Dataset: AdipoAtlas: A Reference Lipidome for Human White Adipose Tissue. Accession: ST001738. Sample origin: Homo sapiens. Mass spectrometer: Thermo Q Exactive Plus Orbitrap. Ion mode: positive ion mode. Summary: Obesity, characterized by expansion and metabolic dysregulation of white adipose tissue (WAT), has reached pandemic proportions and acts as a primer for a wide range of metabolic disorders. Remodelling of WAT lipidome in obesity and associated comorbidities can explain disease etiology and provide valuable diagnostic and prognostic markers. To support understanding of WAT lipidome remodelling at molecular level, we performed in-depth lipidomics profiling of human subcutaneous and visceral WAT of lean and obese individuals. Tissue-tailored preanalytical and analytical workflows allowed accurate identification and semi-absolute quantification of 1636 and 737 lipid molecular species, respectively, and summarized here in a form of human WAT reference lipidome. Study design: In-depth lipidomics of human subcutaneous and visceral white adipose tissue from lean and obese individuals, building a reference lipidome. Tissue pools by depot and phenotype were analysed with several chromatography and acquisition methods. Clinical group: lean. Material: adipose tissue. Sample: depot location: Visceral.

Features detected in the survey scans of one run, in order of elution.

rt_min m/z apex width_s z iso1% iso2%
6.81 177.114 7.1e5 3 - - -
6.81 152.118 6.9e5 3 - - -
6.81 206.140 6.6e5 2 - - -
6.81 180.125 5.2e5 3 - - -
6.82 163.098 3.1e6 4 - - -
6.82 766.572 1.8e6 7 - - -
6.82 772.525 1.3e6 3 1 38 13
6.82 838.555 8.1e5 3 1 34 -
6.82 769.591 7.0e5 6 - - -
6.83 704.523 2.6e6 5 1 40 -
6.83 748.623 2.1e6 5 1 50 14
6.83 742.536 1.4e6 4 1 48 -
6.83 718.539 1.2e6 5 1 46 -
6.83 158.013 8.5e5 4 - - -
6.83 768.552 7.8e5 8 2 50 -
6.83 559.367 7.3e5 3 - - -
6.83 732.589 4.8e5 7 1 48 -
6.83 518.318 2.5e6 5 2 50 -
6.83 297.092 2.2e6 5 1 11 -
6.83 186.996 1.9e6 5 - - -
6.83 496.304 1.6e6 8 2 54 -
6.83 268.999 1.3e6 4 - - -
6.83 807.519 9.2e5 6 2 85 -
6.83 298.186 8.8e5 5 - - -
6.83 291.084 8.7e5 5 - - -
6.83 291.075 8.5e5 5 - - -
6.83 829.532 6.4e5 3 1 39 -
6.83 284.973 5.7e5 5 - - -
6.85 157.975 3.3e6 4 - - -
6.85 158.093 8.9e5 2 - - -
6.86 559.033 5.4e5 6 - - -
6.87 742.574 3.1e6 8 - - -
6.87 692.523 9.5e5 3 1 45 -
6.87 222.005 9.2e5 3 - - -
6.87 830.034 7.3e5 6 - - -
6.87 706.574 6.8e5 4 1 44 -
6.87 785.506 5.7e5 7 2 109 -
6.87 772.549 5.6e5 3 1 57 -
6.87 222.055 5.5e5 5 - - -
6.88 151.098 1.7e6 4 - - -
